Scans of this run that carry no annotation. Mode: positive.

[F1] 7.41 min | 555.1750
mz = np.array([404.164, 405.166, 406.169, 555.174])
intensity = np.array([100, 29, 7, 49])

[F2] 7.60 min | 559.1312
mz = np.array([223.064, 224.069, 225.048, 226.051, 227.040, 285.013, 287.008, 288.007, 299.061, 300.054, 301.054, 356.076, 357.070, 358.064, 359.069, 375.081, 405.166, 559.131])
intensity = np.array([4, 2, 5, 3, 4, 4, 5, 2, 4, 3, 6, 3, 4, 3, 2, 1, 2, 100])

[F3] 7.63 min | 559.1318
mz = np.array([113.064, 136.106, 191.077, 191.174, 223.061, 225.040, 226.048, 226.993, 227.040, 287.005, 299.043, 308.301, 349.218, 357.069, 501.342, 556.495, 557.353, 559.130])
intensity = np.array([4, 5, 4, 6, 11, 7, 5, 6, 6, 8, 8, 5, 5, 9, 5, 6, 4, 100])

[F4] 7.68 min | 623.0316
mz = np.array([184.075, 289.940, 329.953, 331.953, 351.950, 353.959, 373.960, 393.967, 395.972, 413.978, 415.968, 455.989, 475.998, 477.990, 540.006, 541.009, 558.020, 623.032])
intensity = np.array([10, 9, 6, 15, 10, 9, 6, 23, 7, 10, 14, 22, 20, 41, 100, 10, 26, 95])

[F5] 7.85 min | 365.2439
mz = np.array([95.090, 105.074, 107.089, 119.089, 129.071, 131.089, 145.097, 147.118, 148.988, 149.024, 150.007, 150.028, 157.099, 159.117, 167.036, 173.135, 199.144, 213.165])
intensity = np.array([3, 7, 4, 7, 4, 6, 13, 4, 4, 100, 7, 14, 3, 9, 8, 8, 3, 4])

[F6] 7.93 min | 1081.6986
mz = np.array([138.062, 144.064, 184.075, 186.057, 186.078, 204.088, 205.086, 222.101, 264.272, 272.257, 282.277, 366.137, 518.459, 518.493, 519.506, 536.491, 537.514, 538.482])
intensity = np.array([3, 13, 7, 5, 17, 100, 10, 4, 16, 4, 4, 9, 6, 8, 4, 14, 5, 4])

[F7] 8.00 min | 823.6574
mz = np.array([184.073, 423.319, 424.251, 424.325, 425.333, 441.332, 442.340, 464.347, 465.343, 643.489])
intensity = np.array([37, 100, 3, 31, 6, 37, 10, 5, 3, 4])

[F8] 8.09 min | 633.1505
mz = np.array([223.060, 224.062, 225.044, 286.007, 287.006, 287.999, 299.069, 301.048, 355.069, 356.043, 356.075, 357.064, 358.063, 359.028, 361.024, 374.097, 631.437, 633.151])
intensity = np.array([2, 2, 2, 3, 3, 2, 3, 2, 3, 2, 2, 3, 3, 2, 2, 2, 2, 100])

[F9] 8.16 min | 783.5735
mz = np.array([184.074, 301.138, 393.293, 394.298, 395.301, 413.263, 414.267])
intensity = np.array([22, 7, 100, 25, 3, 57, 17])

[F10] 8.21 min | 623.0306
mz = np.array([267.938, 331.955, 349.961, 351.961, 393.970, 413.979, 415.964, 455.991, 457.982, 475.997, 476.998, 477.990, 478.989, 540.008, 541.015, 558.017, 559.014, 623.030])
intensity = np.array([7, 16, 6, 8, 27, 18, 15, 23, 6, 24, 7, 31, 7, 100, 11, 22, 7, 93])

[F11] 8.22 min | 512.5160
mz = np.array([104.109, 122.101, 184.075, 197.095, 283.263, 451.247, 510.400, 512.520])
intensity = np.array([2, 2, 3, 1, 2, 1, 2, 100])

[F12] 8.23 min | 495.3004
mz = np.array([109.108, 158.105, 182.896, 184.073, 195.095, 211.133, 226.255, 227.260, 241.279, 254.284, 270.297, 270.317, 271.315, 299.363, 382.373, 495.298])
intensity = np.array([3, 3, 6, 13, 3, 3, 11, 6, 3, 14, 8, 8, 4, 5, 3, 100])

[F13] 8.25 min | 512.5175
mz = np.array([104.106, 125.006, 133.099, 143.004, 149.996, 154.134, 181.044, 215.122, 219.071, 228.240, 233.055, 240.276, 256.258, 264.262, 277.162, 380.154, 442.377, 512.518])
intensity = np.array([5, 5, 2, 2, 2, 2, 2, 2, 2, 2, 2, 2, 3, 2, 2, 2, 2, 100])

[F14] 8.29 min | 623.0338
mz = np.array([245.940, 269.947, 289.945, 290.928, 331.949, 351.951, 371.968, 393.968, 413.976, 415.966, 455.984, 457.969, 475.988, 477.988, 540.004, 541.012, 558.015, 623.033])
intensity = np.array([9, 9, 11, 8, 11, 10, 7, 37, 9, 18, 27, 9, 28, 44, 100, 15, 40, 86])

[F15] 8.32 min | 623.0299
mz = np.array([287.951, 289.942, 290.933, 292.932, 331.952, 351.963, 393.970, 413.977, 415.971, 455.983, 475.993, 477.986, 478.971, 539.914, 540.005, 541.010, 558.011, 623.034])
intensity = np.array([9, 9, 6, 6, 9, 9, 22, 11, 13, 17, 25, 41, 7, 7, 100, 10, 32, 79])

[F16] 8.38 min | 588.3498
mz = np.array([119.045, 147.114, 161.062, 161.097, 175.107, 213.103, 219.172, 231.173, 232.179, 249.182, 270.055, 325.210, 326.216, 382.180, 383.176, 384.357, 437.340, 438.341])
intensity = np.array([6, 6, 6, 47, 14, 8, 25, 85, 23, 6, 8, 100, 24, 31, 11, 8, 36, 11])

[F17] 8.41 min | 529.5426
mz = np.array([120.990, 121.105, 135.125, 146.057, 184.887, 198.890, 200.951, 279.091, 473.296, 515.460, 526.361, 526.420, 526.543, 527.359, 527.490, 527.530, 529.545])
intensity = np.array([2, 2, 2, 2, 3, 2, 2, 2, 3, 2, 3, 2, 10, 3, 7, 12, 100])

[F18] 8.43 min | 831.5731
mz = np.array([146.981, 150.133, 159.122, 184.075, 185.080, 189.012, 301.145, 315.147, 413.265, 414.257, 441.177, 441.218, 441.296, 442.222, 442.292, 443.284, 483.325, 526.293])
intensity = np.array([5, 5, 6, 69, 8, 5, 6, 5, 100, 30, 6, 13, 72, 6, 27, 6, 4, 5])

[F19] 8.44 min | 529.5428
mz = np.array([184.885, 185.053, 214.135, 226.950, 233.140, 264.280, 329.232, 473.280, 526.520, 527.354, 527.496, 527.533, 529.542])
intensity = np.array([7, 3, 3, 5, 3, 3, 3, 3, 16, 4, 5, 13, 100])

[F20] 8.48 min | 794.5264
mz = np.array([146.984, 149.124, 184.073, 184.892, 185.080, 441.294, 611.461, 612.418, 612.465, 613.472, 614.413, 614.491, 735.477, 736.391, 736.449, 737.469, 738.465, 794.534])
intensity = np.array([30, 10, 100, 8, 13, 8, 76, 20, 29, 31, 9, 13, 37, 8, 22, 20, 9, 19])

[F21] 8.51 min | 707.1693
mz = np.array([184.074, 185.992, 223.063, 225.049, 268.003, 299.073, 300.059, 301.061, 303.008, 355.073, 356.079, 357.061, 358.071, 359.032, 361.020, 395.345, 705.477, 707.170])
intensity = np.array([2, 1, 2, 2, 1, 2, 2, 3, 1, 4, 2, 2, 2, 2, 2, 1, 2, 100])

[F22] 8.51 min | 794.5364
mz = np.array([146.982, 151.108, 184.073, 185.079, 441.271, 504.319, 611.372, 611.465, 612.441, 612.479, 613.406, 613.484, 614.488, 735.393, 735.448, 736.469, 737.416, 737.478])
intensity = np.array([11, 5, 100, 5, 6, 6, 6, 62, 18, 39, 7, 20, 7, 12, 26, 13, 7, 10])

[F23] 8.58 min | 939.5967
mz = np.array([184.076, 219.176, 305.985, 471.219, 523.333, 527.281, 528.305, 612.413, 661.409, 662.364, 935.710, 937.576, 939.599])
intensity = np.array([1, 1, 1, 1, 1, 1, 1, 1, 2, 1, 1, 3, 100])

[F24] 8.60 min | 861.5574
mz = np.array([184.073, 259.172, 415.171, 441.295, 442.291, 443.301, 455.312, 471.243, 472.245, 527.301, 528.284, 563.209, 582.243, 619.278, 722.530, 722.569, 723.570, 735.468])
intensity = np.array([9, 5, 18, 100, 29, 7, 5, 10, 7, 13, 6, 4, 4, 4, 8, 6, 5, 6])

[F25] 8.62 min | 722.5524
mz = np.array([121.103, 125.001, 184.072, 185.081, 216.924, 221.232, 272.260, 353.132, 395.283, 441.286, 441.315, 539.525, 555.387, 607.425, 627.532, 719.505, 720.518, 722.553])
intensity = np.array([2, 2, 49, 4, 2, 2, 2, 2, 2, 3, 3, 3, 2, 2, 3, 3, 3, 100])

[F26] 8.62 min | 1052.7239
mz = np.array([252.265, 264.268, 265.273, 282.280, 441.295, 518.527, 530.418, 530.528, 531.529, 532.543, 548.537, 549.546, 550.541, 710.590, 872.634, 1034.652, 1035.707])
intensity = np.array([9, 100, 19, 12, 4, 4, 3, 15, 6, 4, 77, 32, 7, 6, 5, 3, 5])

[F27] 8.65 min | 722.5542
mz = np.array([109.078, 151.112, 163.079, 184.073, 185.076, 186.079, 213.124, 253.876, 441.296, 572.357, 688.497, 722.552])
intensity = np.array([5, 6, 6, 100, 17, 8, 4, 6, 9, 5, 5, 79])

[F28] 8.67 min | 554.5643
mz = np.array([162.910, 226.950, 233.217, 239.094, 284.820, 340.687, 345.220, 347.255, 353.784, 485.347, 497.327, 551.320, 551.372, 551.532, 554.562])
intensity = np.array([6, 8, 4, 3, 3, 4, 3, 3, 3, 5, 4, 6, 4, 3, 100])

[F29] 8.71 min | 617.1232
mz = np.array([149.933, 158.967, 225.036, 226.044, 259.175, 282.294, 301.055, 335.218, 340.254, 360.229, 361.200, 411.364, 540.016, 615.412, 615.475, 615.546, 615.608, 617.119])
intensity = np.array([4, 4, 8, 5, 3, 3, 7, 7, 4, 4, 4, 3, 6, 7, 7, 4, 5, 100])

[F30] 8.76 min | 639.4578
mz = np.array([120.079, 200.958, 217.078, 264.266, 283.254, 284.810, 295.225, 311.291, 342.798, 345.207, 347.221, 348.234, 357.211, 469.253, 469.314, 636.605, 637.443, 639.466])
intensity = np.array([8, 7, 7, 7, 12, 7, 7, 8, 7, 7, 19, 7, 9, 7, 7, 7, 25, 100])

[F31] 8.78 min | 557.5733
mz = np.array([105.059, 142.029, 182.889, 241.190, 253.990, 303.206, 323.247, 500.378, 554.481, 554.562, 555.454, 555.510, 555.571, 557.579])
intensity = np.array([1, 1, 1, 2, 1, 1, 1, 1, 2, 10, 1, 3, 14, 100])

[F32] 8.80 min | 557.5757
mz = np.array([139.083, 158.963, 167.065, 184.891, 209.099, 216.912, 301.049, 403.357, 472.392, 493.462, 539.571, 554.556, 555.414, 555.497, 555.569, 557.575])
intensity = np.array([1, 2, 1, 5, 1, 1, 1, 1, 1, 1, 1, 8, 2, 2, 15, 100])

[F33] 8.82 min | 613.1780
mz = np.array([119.050, 136.068, 205.125, 213.123, 217.073, 229.058, 299.062, 300.018, 300.076, 302.057, 355.064, 361.019, 425.282, 543.075, 611.427, 611.486, 611.582, 613.182])
intensity = np.array([2, 2, 2, 2, 3, 2, 2, 2, 2, 2, 4, 2, 2, 2, 2, 2, 2, 100])

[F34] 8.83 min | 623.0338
mz = np.array([287.945, 289.942, 291.940, 331.957, 333.950, 351.958, 353.952, 393.959, 413.977, 415.976, 455.989, 475.986, 477.993, 539.881, 540.008, 540.993, 558.015, 623.032])
intensity = np.array([11, 9, 14, 18, 9, 8, 15, 19, 23, 15, 25, 22, 42, 9, 100, 19, 52, 97])

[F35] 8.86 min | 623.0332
mz = np.array([125.994, 204.976, 289.944, 331.952, 351.963, 393.972, 413.984, 415.976, 455.988, 475.993, 477.912, 477.992, 539.912, 540.005, 541.014, 558.016, 621.474, 623.035])
intensity = np.array([9, 9, 14, 17, 12, 35, 14, 17, 20, 24, 10, 51, 9, 100, 19, 42, 9, 84])

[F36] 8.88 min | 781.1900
mz = np.array([184.074, 223.064, 224.069, 285.008, 286.009, 299.063, 300.061, 301.059, 355.067, 356.068, 357.037, 357.074, 358.065, 359.027, 360.030, 361.028, 373.085, 781.188])
intensity = np.array([1, 3, 1, 1, 1, 2, 2, 1, 3, 3, 1, 2, 2, 1, 2, 1, 1, 100])

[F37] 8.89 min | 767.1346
mz = np.array([95.085, 158.967, 162.928, 167.055, 184.076, 184.886, 226.937, 226.954, 241.093, 299.065, 301.065, 346.790, 355.069, 418.997, 420.993, 597.429, 765.189, 767.133])
intensity = np.array([2, 5, 2, 3, 6, 4, 3, 4, 3, 3, 3, 3, 4, 4, 3, 2, 3, 100])

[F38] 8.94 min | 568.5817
mz = np.array([135.120, 147.119, 158.963, 184.890, 201.070, 219.143, 226.951, 237.112, 252.853, 275.275, 315.170, 509.451, 565.445, 566.389, 566.516, 566.544, 568.581])
intensity = np.array([2, 2, 3, 5, 2, 2, 4, 2, 2, 2, 2, 2, 2, 3, 2, 2, 100])

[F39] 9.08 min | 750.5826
mz = np.array([132.994, 158.966, 180.069, 184.071, 184.888, 200.958, 226.944, 310.284, 310.313, 352.805, 410.970, 556.356, 596.496, 692.103, 748.529, 750.579])
intensity = np.array([4, 7, 4, 6, 4, 5, 7, 4, 5, 4, 5, 4, 4, 6, 8, 100])

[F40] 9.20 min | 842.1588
mz = np.array([183.984, 184.073, 216.917, 232.912, 296.030, 378.271, 527.301, 584.236, 584.283, 619.130, 714.452, 787.404, 838.546, 839.195, 839.632, 840.183, 840.625, 842.155])
intensity = np.array([8, 21, 7, 9, 7, 7, 8, 9, 13, 7, 10, 7, 9, 12, 11, 11, 7, 100])

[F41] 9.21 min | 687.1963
mz = np.array([107.971, 167.062, 224.061, 239.098, 268.992, 299.062, 301.063, 302.056, 355.067, 356.059, 357.070, 359.071, 684.551, 684.632, 685.372, 685.476, 685.631, 687.196])
intensity = np.array([2, 3, 2, 3, 2, 6, 5, 5, 5, 3, 5, 2, 5, 4, 2, 16, 2, 100])

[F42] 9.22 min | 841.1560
mz = np.array([297.191, 299.070, 366.139, 401.242, 419.001, 494.004, 500.307, 569.294, 709.485, 837.360, 837.566, 837.605, 838.555, 838.635, 839.201, 841.149])
intensity = np.array([2, 3, 2, 2, 2, 2, 2, 2, 2, 2, 2, 6, 3, 3, 4, 100])

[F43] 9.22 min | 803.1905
mz = np.array([112.051, 125.136, 158.949, 162.904, 167.051, 184.078, 184.889, 207.099, 226.954, 232.907, 251.193, 252.879, 299.049, 300.896, 498.365, 509.324, 801.598, 803.193])
intensity = np.array([3, 3, 4, 3, 3, 15, 5, 3, 6, 5, 3, 6, 3, 4, 3, 3, 5, 100])

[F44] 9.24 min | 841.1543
mz = np.array([130.069, 164.929, 184.077, 184.892, 197.074, 239.096, 299.074, 301.069, 313.195, 360.852, 374.086, 526.301, 663.608, 837.605, 838.557, 838.627, 839.155, 841.153])
intensity = np.array([2, 2, 3, 3, 2, 3, 2, 2, 2, 2, 2, 3, 2, 2, 3, 3, 2, 100])

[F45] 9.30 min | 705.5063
mz = np.array([105.078, 137.108, 200.947, 226.955, 331.168, 334.307, 399.235, 441.275, 515.342, 702.521, 702.627, 703.175, 703.540, 703.698, 705.504])
intensity = np.array([3, 3, 5, 6, 4, 3, 6, 4, 3, 4, 4, 8, 3, 3, 100])

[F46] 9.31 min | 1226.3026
mz = np.array([299.043, 299.070, 300.054, 300.072, 301.061, 355.068, 356.074, 357.072, 371.104, 372.108, 373.080, 429.090, 430.088, 431.086, 432.082, 446.126, 447.124, 1226.302])
intensity = np.array([10, 9, 8, 9, 8, 28, 20, 15, 14, 11, 8, 23, 9, 12, 12, 15, 15, 100])

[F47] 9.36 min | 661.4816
mz = np.array([149.032, 159.096, 226.022, 233.190, 237.087, 301.032, 331.135, 363.339, 375.210, 377.274, 381.264, 425.283, 658.510, 658.570, 658.618, 659.412, 659.497, 661.485])
intensity = np.array([6, 6, 5, 5, 5, 5, 5, 6, 6, 6, 6, 5, 11, 6, 8, 5, 18, 100])

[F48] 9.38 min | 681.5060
mz = np.array([135.004, 139.148, 162.135, 208.891, 287.206, 302.068, 356.076, 386.292, 455.232, 461.307, 492.514, 560.446, 560.516, 595.376, 678.581, 679.486, 679.536, 681.510])
intensity = np.array([3, 2, 2, 2, 2, 2, 2, 2, 2, 2, 2, 2, 3, 2, 2, 3, 2, 100])

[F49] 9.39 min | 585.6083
mz = np.array([137.099, 322.252, 568.565, 582.568, 582.610, 583.448, 583.529, 583.585, 585.610])
intensity = np.array([3, 6, 3, 3, 6, 4, 4, 14, 100])

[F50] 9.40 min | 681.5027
mz = np.array([156.074, 225.047, 298.252, 355.055, 617.088, 679.442, 681.511])
intensity = np.array([3, 3, 3, 2, 2, 3, 100])

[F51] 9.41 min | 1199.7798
mz = np.array([729.315, 730.288, 845.444, 1197.772, 1199.778])
intensity = np.array([2, 3, 3, 3, 100])

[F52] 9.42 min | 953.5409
mz = np.array([149.060, 163.114, 205.112, 205.132, 415.178, 471.233, 563.223, 564.230, 565.238, 619.240, 619.295, 620.260, 620.298, 675.358, 676.353, 731.342, 731.422, 732.429])
intensity = np.array([16, 55, 13, 14, 14, 11, 100, 58, 10, 23, 48, 17, 28, 81, 25, 10, 22, 24])

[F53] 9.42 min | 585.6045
mz = np.array([215.102, 252.085, 302.188, 322.246, 333.239, 419.443, 581.935, 582.583, 583.429, 583.494, 583.583, 585.607])
intensity = np.array([2, 2, 3, 3, 3, 2, 3, 6, 5, 19, 4, 100])

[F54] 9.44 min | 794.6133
mz = np.array([129.071, 184.069, 184.875, 200.942, 353.235, 367.347, 560.499, 561.498, 791.538, 794.610])
intensity = np.array([3, 4, 3, 3, 3, 3, 8, 4, 4, 100])

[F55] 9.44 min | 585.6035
mz = np.array([132.975, 322.241, 331.216, 333.171, 363.234, 582.597, 583.378, 583.485, 583.588])
intensity = np.array([14, 21, 17, 14, 12, 29, 15, 100, 53])

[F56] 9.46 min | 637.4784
mz = np.array([119.079, 135.975, 226.949, 325.197, 396.350, 511.333, 567.420, 635.388, 635.461, 637.475])
intensity = np.array([3, 3, 5, 3, 3, 4, 3, 3, 4, 100])

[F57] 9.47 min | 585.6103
mz = np.array([158.952, 243.917, 265.256, 284.293, 312.985, 329.205, 331.230, 503.374, 540.539, 582.618, 583.386, 583.443, 583.491, 583.557, 583.592, 585.609])
intensity = np.array([4, 4, 3, 3, 3, 3, 4, 3, 3, 6, 4, 3, 18, 4, 10, 100])

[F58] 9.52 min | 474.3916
mz = np.array([95.074, 134.982, 135.006, 152.106, 178.091, 192.099, 218.118, 234.151, 235.153, 246.152, 431.263, 442.273, 442.370, 443.365, 444.368, 472.405, 472.454, 472.492])
intensity = np.array([4, 4, 7, 4, 13, 6, 33, 7, 6, 12, 4, 4, 100, 24, 5, 6, 5, 12])

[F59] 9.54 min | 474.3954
mz = np.array([109.085, 179.099, 180.101, 184.882, 190.123, 200.951, 218.120, 234.149, 246.150, 247.153, 264.288, 442.327, 442.369, 443.368, 444.348, 444.376, 457.465, 472.488])
intensity = np.array([4, 4, 6, 5, 6, 8, 44, 8, 15, 5, 4, 27, 100, 31, 5, 9, 6, 14])

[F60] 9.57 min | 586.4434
mz = np.array([158.973, 176.072, 216.928, 226.953, 248.883, 264.284, 327.237, 329.211, 331.224, 333.165, 529.390, 530.395, 583.598, 584.464, 584.510, 584.554, 584.597, 586.446])
intensity = np.array([28, 24, 12, 15, 10, 9, 11, 18, 10, 18, 23, 9, 15, 14, 9, 16, 46, 100])

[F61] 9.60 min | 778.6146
mz = np.array([158.970, 166.053, 184.076, 200.957, 216.912, 226.947, 270.955, 293.129, 371.205, 555.352, 776.524, 778.615])
intensity = np.array([5, 3, 5, 4, 5, 5, 3, 3, 3, 3, 3, 100])

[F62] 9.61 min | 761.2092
mz = np.array([158.966, 216.926, 223.067, 224.055, 225.035, 226.949, 264.263, 265.278, 285.012, 299.054, 301.061, 355.065, 356.081, 359.019, 360.028, 429.086, 431.092, 761.214])
intensity = np.array([6, 8, 14, 7, 9, 6, 8, 7, 8, 13, 10, 13, 7, 14, 6, 8, 11, 100])

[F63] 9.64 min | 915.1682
mz = np.array([135.006, 167.046, 200.949, 216.919, 225.049, 226.951, 239.102, 355.074, 359.042, 361.022, 419.997, 420.979, 430.072, 721.455, 778.615, 779.526, 779.645, 915.176])
intensity = np.array([4, 4, 5, 4, 4, 7, 4, 5, 4, 6, 7, 4, 4, 4, 23, 4, 4, 100])

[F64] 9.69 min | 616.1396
mz = np.array([167.057, 239.098, 241.091, 285.012, 286.017, 287.005, 300.060, 301.061, 303.018, 305.024, 355.066, 356.063, 357.064, 358.067, 359.067, 613.481, 614.483, 616.137])
intensity = np.array([18, 20, 17, 15, 9, 18, 14, 23, 9, 10, 10, 18, 19, 20, 10, 24, 19, 100])

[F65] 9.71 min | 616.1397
mz = np.array([167.054, 239.094, 240.073, 240.097, 241.097, 285.014, 286.007, 286.983, 299.061, 300.061, 301.056, 302.055, 357.062, 358.069, 359.056, 613.475, 614.487, 616.139])
intensity = np.array([15, 19, 10, 25, 14, 13, 26, 11, 10, 11, 30, 10, 28, 39, 15, 59, 42, 100])

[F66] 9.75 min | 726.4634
mz = np.array([685.435, 686.437, 687.440])
intensity = np.array([100, 47, 11])

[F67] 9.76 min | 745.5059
mz = np.array([146.101, 167.039, 336.934, 362.921, 552.313, 607.387, 663.435, 685.316, 685.436, 686.393, 686.437, 687.442, 726.482, 741.574, 742.561])
intensity = np.array([4, 5, 5, 5, 4, 5, 5, 10, 100, 23, 44, 10, 10, 4, 5])

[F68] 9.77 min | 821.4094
mz = np.array([638.606, 685.253, 685.433, 686.440, 687.436, 726.453])
intensity = np.array([4, 4, 100, 46, 11, 4])

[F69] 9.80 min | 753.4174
mz = np.array([135.002, 158.962, 226.905, 226.947, 264.276, 359.037, 495.227, 495.266, 551.323, 559.520, 664.470, 685.306, 685.435, 686.344, 686.446, 687.435, 687.533, 727.473])
intensity = np.array([6, 6, 6, 12, 7, 11, 7, 14, 15, 10, 13, 6, 100, 11, 51, 8, 8, 6])

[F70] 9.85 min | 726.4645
mz = np.array([588.531, 589.533, 685.433, 686.438, 687.441])
intensity = np.array([8, 3, 100, 43, 10])

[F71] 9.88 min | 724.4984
mz = np.array([588.532, 589.531, 685.435, 686.439, 687.447])
intensity = np.array([23, 12, 100, 34, 4])

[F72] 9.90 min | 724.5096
mz = np.array([495.268, 551.323, 588.535, 589.530, 685.433, 686.437, 687.437])
intensity = np.array([4, 4, 23, 13, 100, 39, 7])

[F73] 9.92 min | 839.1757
mz = np.array([158.967, 223.064, 225.041, 226.949, 283.032, 285.997, 297.070, 355.057, 356.067, 357.065, 358.037, 358.073, 360.029, 362.924, 371.093, 376.088, 584.298, 839.173])
intensity = np.array([12, 18, 11, 29, 6, 6, 5, 7, 9, 7, 5, 5, 7, 10, 12, 5, 7, 100])

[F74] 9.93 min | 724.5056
mz = np.array([495.271, 551.322, 588.527, 589.537, 607.389, 685.432, 686.437, 687.442])
intensity = np.array([4, 4, 17, 6, 4, 100, 32, 4])

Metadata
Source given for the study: animalia
Instrument: maXis
Preparation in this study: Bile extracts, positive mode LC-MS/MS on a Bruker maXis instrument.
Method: positive mode LC-MS/MS, maXis
Material: bile
Title: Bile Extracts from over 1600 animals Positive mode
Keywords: Bile Acids, Animals, Bile Salts
